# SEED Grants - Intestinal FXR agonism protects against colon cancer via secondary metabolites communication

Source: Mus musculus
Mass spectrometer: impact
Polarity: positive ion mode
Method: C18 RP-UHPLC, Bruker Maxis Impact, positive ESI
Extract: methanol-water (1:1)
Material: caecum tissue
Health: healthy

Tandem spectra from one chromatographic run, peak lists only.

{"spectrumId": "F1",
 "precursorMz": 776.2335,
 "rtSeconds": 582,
 "m_z": [223.0636, 225.0415, 281.0508, 285.0096, 299.0616, 300.0614, 355.0707, 356.0716, 357.0683, 359.0291, 371.1042, 372.1010, 373.0898, 429.0872],
 "h": [597, 187, 110, 259, 703, 158, 999, 243, 242, 480, 283, 163, 180, 242]}

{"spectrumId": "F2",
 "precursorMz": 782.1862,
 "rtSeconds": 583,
 "m_z": [223.0719, 225.0437, 226.0616, 285.8177, 299.0753, 300.0625, 355.0727, 356.0632, 357.0689, 361.0302, 373.1030, 374.1036, 375.0956, 782.1895],
 "h": [118, 120, 72, 79, 78, 74, 148, 105, 261, 105, 83, 84, 83, 999]}

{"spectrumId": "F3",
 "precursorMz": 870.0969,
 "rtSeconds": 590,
 "m_z": [157.1225, 175.1322, 200.1221, 203.1276, 417.2480, 418.2550, 475.2942, 533.3258, 591.3766, 649.4153, 707.4591, 708.4479, 765.4995, 823.5418],
 "h": [513, 361, 451, 526, 832, 458, 862, 999, 511, 463, 788, 597, 510, 374]}

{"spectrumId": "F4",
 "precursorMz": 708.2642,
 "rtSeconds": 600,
 "m_z": [433.1211, 611.1740, 651.2132, 653.2025, 667.2374, 667.7420, 668.2413, 668.7391, 669.2346, 670.2395, 671.2112, 685.2454, 687.2423, 708.2605],
 "h": [54, 36, 123, 52, 999, 58, 448, 57, 556, 128, 115, 105, 31, 41]}

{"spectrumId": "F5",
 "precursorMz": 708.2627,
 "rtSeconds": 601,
 "m_z": [333.0641, 335.0678, 611.1760, 651.2051, 653.1996, 667.2366, 667.7437, 668.2400, 668.7380, 669.2330, 670.2383, 671.2150, 685.2510, 708.2613],
 "h": [48, 45, 37, 106, 56, 999, 35, 359, 55, 440, 90, 64, 96, 50]}

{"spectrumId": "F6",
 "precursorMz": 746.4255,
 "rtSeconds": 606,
 "m_z": [140.0729, 148.0349, 190.9029, 209.0677, 246.0903, 342.7829, 577.2104, 578.5123, 578.6263, 579.5143, 580.5144, 603.5215, 726.5363, 743.6263],
 "h": [42, 41, 119, 47, 45, 53, 37, 999, 42, 478, 59, 43, 36, 38]}

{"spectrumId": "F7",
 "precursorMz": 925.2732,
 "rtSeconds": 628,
 "m_z": [167.0523, 281.0494, 297.0835, 299.0577, 355.0704, 356.0670, 357.0661, 359.0294, 360.0304, 361.0270, 371.1027, 373.0745, 429.0907, 431.1021],
 "h": [170, 132, 174, 294, 999, 249, 210, 332, 176, 245, 466, 181, 200, 141]}

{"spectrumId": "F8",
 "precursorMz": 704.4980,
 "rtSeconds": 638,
 "m_z": [233.1735, 371.2450, 380.2458, 389.2513, 409.2651, 438.2873, 447.2940, 467.3051, 475.2939, 496.8344, 505.3293, 563.3709, 621.4209, 679.4628],
 "h": [717, 390, 681, 838, 542, 580, 659, 388, 457, 393, 828, 605, 500, 999]}

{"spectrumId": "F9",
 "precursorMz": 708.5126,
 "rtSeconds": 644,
 "m_z": [439.2009, 495.2654, 496.2700, 497.2806, 551.3273, 552.3336, 607.3918, 608.3900, 609.3962, 663.4517, 664.4569, 706.1494, 706.4823, 706.8146],
 "h": [186, 859, 170, 67, 999, 270, 895, 298, 85, 601, 213, 122, 235, 132]}

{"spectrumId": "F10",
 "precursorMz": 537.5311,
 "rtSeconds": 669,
 "m_z": [86.0974, 149.1002, 242.1178, 243.0861, 244.0551, 258.8085, 281.2954, 282.2794, 283.2817, 299.3026, 300.3235, 309.3341, 499.1921, 537.5353],
 "h": [20, 27, 21, 20, 26, 21, 170, 999, 152, 171, 24, 24, 25, 20]}

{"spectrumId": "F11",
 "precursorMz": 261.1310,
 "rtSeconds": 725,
 "m_z": [134.0731, 145.1081, 159.0888, 160.0974, 168.0670, 174.1013, 175.1391, 176.0694, 199.1041, 201.1173, 203.0631, 204.1501, 214.7745, 261.1311],
 "h": [41, 47, 50, 63, 44, 57, 42, 50, 48, 43, 51, 45, 40, 999]}

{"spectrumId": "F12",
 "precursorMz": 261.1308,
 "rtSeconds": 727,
 "m_z": [107.0888, 132.9889, 137.1057, 148.0890, 149.0839, 159.0799, 178.0995, 189.0901, 204.1134, 206.1162, 219.1019, 219.1488, 242.0650, 261.1306],
 "h": [42, 47, 45, 62, 60, 46, 51, 53, 75, 44, 45, 50, 40, 999]}

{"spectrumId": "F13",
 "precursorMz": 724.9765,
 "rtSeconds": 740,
 "m_z": [582.0217, 602.0197, 663.9409, 681.9604, 683.9540, 684.9625, 685.9544, 701.9601, 702.9683, 703.9581, 704.9719, 711.9580, 713.9540, 724.9773],
 "h": [97, 91, 44, 131, 277, 41, 109, 999, 176, 406, 40, 170, 34, 71]}

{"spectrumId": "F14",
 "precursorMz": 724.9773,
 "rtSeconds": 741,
 "m_z": [582.0194, 602.0205, 663.9551, 681.9558, 683.9501, 684.9516, 685.9459, 701.9597, 702.9577, 703.9595, 704.9631, 711.9548, 713.9566, 724.9850],
 "h": [106, 35, 22, 143, 193, 53, 75, 999, 125, 382, 34, 122, 62, 27]}

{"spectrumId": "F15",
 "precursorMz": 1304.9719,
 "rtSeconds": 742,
 "m_z": [602.0225, 622.0200, 681.9568, 683.9518, 684.9453, 685.9460, 686.9624, 701.9619, 702.9654, 703.9582, 704.9611, 711.9578, 713.9514, 1304.9677],
 "h": [20, 19, 28, 152, 18, 56, 15, 999, 124, 372, 54, 87, 25, 153]}

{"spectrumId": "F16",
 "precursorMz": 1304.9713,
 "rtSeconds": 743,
 "m_z": [248.8994, 282.8784, 681.9520, 682.9659, 683.9498, 685.9464, 686.9406, 701.9612, 702.9730, 703.9587, 704.9564, 711.9543, 713.9515, 1304.9774],
 "h": [16, 14, 31, 15, 135, 46, 22, 999, 122, 362, 41, 86, 43, 110]}
